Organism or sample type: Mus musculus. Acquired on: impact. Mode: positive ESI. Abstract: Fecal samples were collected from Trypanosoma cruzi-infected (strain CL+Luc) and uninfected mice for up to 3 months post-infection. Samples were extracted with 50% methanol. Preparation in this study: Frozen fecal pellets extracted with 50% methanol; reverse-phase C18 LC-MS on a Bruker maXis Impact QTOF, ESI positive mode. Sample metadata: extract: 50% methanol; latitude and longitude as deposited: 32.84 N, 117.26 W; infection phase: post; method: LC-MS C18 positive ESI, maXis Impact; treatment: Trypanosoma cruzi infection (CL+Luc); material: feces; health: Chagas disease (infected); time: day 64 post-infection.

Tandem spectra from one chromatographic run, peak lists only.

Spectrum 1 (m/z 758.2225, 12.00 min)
[
99.0870	65
117.0957	80
157.1250	55
175.1372	74
186.1266	50
233.1798	67
373.2429	54
375.2397	56
402.2613	53
409.2711	65
431.2822	98
438.2905	88
447.2958	93
460.3063	93
460.8053	59
467.3124	91
467.8193	52
489.3224	66
491.3208	48
496.3333	71
505.3358	78
518.3469	68
547.3714	49
621.4172	61
665.4459	64
679.4587	62
723.4863	78
737.4994	100
]

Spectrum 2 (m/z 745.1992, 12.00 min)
[
117.0961	28
175.1371	19
186.1284	17
371.2455	18
380.2497	27
389.2522	23
409.2696	51
409.7708	23
438.2913	43
438.7897	16
447.2968	31
467.3107	46
467.8107	22
496.3355	36
505.3381	29
525.3557	46
525.8551	16
554.3701	25
563.3832	23
583.3987	20
621.4210	28
679.4618	34
725.5021	78
725.8354	100
726.1698	57
726.5056	36
726.8420	17
737.5058	37
]

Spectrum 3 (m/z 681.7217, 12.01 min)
[
99.0863	51
115.0804	60
117.0959	68
133.0902	54
157.1290	51
175.1383	51
177.1166	52
347.2086	49
410.2614	56
446.2918	59
447.2942	57
453.2940	50
454.2959	53
461.2929	54
468.3044	66
475.3020	56
511.3473	81
526.3435	63
533.3566	65
541.3535	64
548.3542	100
555.3632	77
562.3662	71
577.3771	64
591.3888	79
678.2089	53
678.4346	63
679.4538	74
]

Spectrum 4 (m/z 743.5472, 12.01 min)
[
117.0967	32
157.1265	28
175.1364	42
233.1790	29
380.2500	48
389.2531	38
409.2695	49
438.2892	59
438.7932	31
447.2947	58
467.3128	60
467.8128	28
496.3341	34
496.8350	30
505.3364	44
525.3517	47
525.8541	30
563.3782	37
621.4180	40
679.4623	47
725.5026	91
725.8344	89
726.1719	43
737.5016	49
740.1784	59
740.5099	100
740.8472	69
741.1791	38
]

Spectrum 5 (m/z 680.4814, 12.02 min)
[
99.0865	51
133.0912	54
175.1377	51
374.2263	37
388.2428	45
410.2587	53
424.2769	53
446.2898	38
461.2967	40
475.3072	54
497.3227	55
504.3260	43
511.3374	51
519.3374	46
526.3487	47
547.3542	40
562.3783	42
563.3704	39
591.3984	37
599.3873	39
613.4109	52
645.4404	38
677.4131	100
677.4658	52
677.9541	58
678.2057	53
678.4549	94
678.7039	55
]

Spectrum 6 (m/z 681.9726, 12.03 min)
[
117.0969	100
133.0909	48
374.2345	53
381.2422	51
395.2581	48
417.2660	67
424.2748	55
432.2782	80
439.2835	60
446.2847	65
453.2953	60
468.3023	54
482.3211	51
489.3201	50
490.3128	56
497.3267	50
504.3298	52
519.3352	48
533.3562	67
540.8632	67
548.3598	70
555.3626	55
562.3712	48
599.3920	55
653.4129	49
667.4280	50
678.4630	61
679.4617	65
]

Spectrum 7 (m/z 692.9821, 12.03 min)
[
117.0957	100
133.0916	40
175.1385	55
389.2511	41
409.2647	41
411.2464	43
424.2754	55
438.2922	40
439.2791	36
446.2867	37
467.3078	42
468.3052	40
468.8056	42
475.3066	38
482.3177	59
496.3378	45
497.3256	38
504.3297	39
511.3445	49
527.3440	35
540.3577	41
554.3731	35
555.3636	42
563.3659	58
621.4145	34
681.4548	42
689.4603	40
691.4736	48
]

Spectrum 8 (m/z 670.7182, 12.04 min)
[
89.0664	40
157.1241	33
410.2535	47
419.2640	32
446.2888	42
453.2982	35
468.3051	36
475.3083	51
497.3268	46
504.3325	45
526.3472	33
526.8445	44
533.3513	40
534.3436	33
548.3651	33
562.8759	36
584.3879	41
591.3969	39
598.3940	32
613.4109	32
620.4236	32
634.4260	44
637.4213	33
656.1953	40
656.4440	56
667.2004	82
667.4478	100
667.6972	67
]

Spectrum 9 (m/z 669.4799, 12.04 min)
[
87.0494	19
175.1383	21
226.9575	35
388.2444	25
410.2561	15
417.2673	28
424.2806	17
439.2823	19
439.7819	18
446.2903	16
475.3098	16
482.3173	19
497.3271	15
504.3279	20
504.8341	20
526.3488	17
533.3506	15
548.3563	20
634.4338	20
656.4541	18
665.9601	29
666.2130	48
666.4601	98
666.7116	30
666.9517	82
667.2065	83
667.4471	100
667.7020	53
]

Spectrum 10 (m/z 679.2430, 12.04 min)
[
117.0963	78
133.0903	43
175.1362	51
381.2400	36
388.2502	33
395.2527	36
417.2679	41
424.2740	41
425.2726	37
432.2747	39
439.2852	34
446.2860	59
460.3012	35
482.3187	39
489.3169	43
504.3359	36
519.3421	39
526.3472	49
533.3522	57
540.3629	39
541.3594	39
562.3752	44
569.8774	33
651.4225	36
657.4287	42
677.2111	37
677.4142	100
677.7071	36
]

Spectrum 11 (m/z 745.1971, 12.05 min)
[
117.0962	73
157.1270	31
175.1371	38
186.1284	41
380.2489	58
389.2545	57
409.2698	72
409.7728	36
438.2910	85
438.7933	30
447.2958	70
467.3136	100
467.8148	50
496.3337	80
496.8338	49
505.3378	74
525.3550	68
525.8558	38
554.3738	48
554.8755	34
563.3794	48
583.3954	38
621.4211	56
679.4625	68
725.5048	39
725.8375	46
726.1684	36
737.5062	69
]

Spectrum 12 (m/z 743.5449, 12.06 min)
[
117.0967	71
157.1273	35
175.1376	63
186.1283	36
233.1800	42
380.2499	58
389.2545	70
409.2721	100
409.7734	36
438.2921	96
438.7928	55
447.2963	89
467.3126	82
467.8154	43
496.3313	91
496.8344	43
505.3382	81
525.3550	84
554.3762	63
563.3795	69
621.4215	78
679.4626	90
680.4694	35
725.5033	52
737.5045	96
738.5121	35
740.1788	36
740.5049	71
]
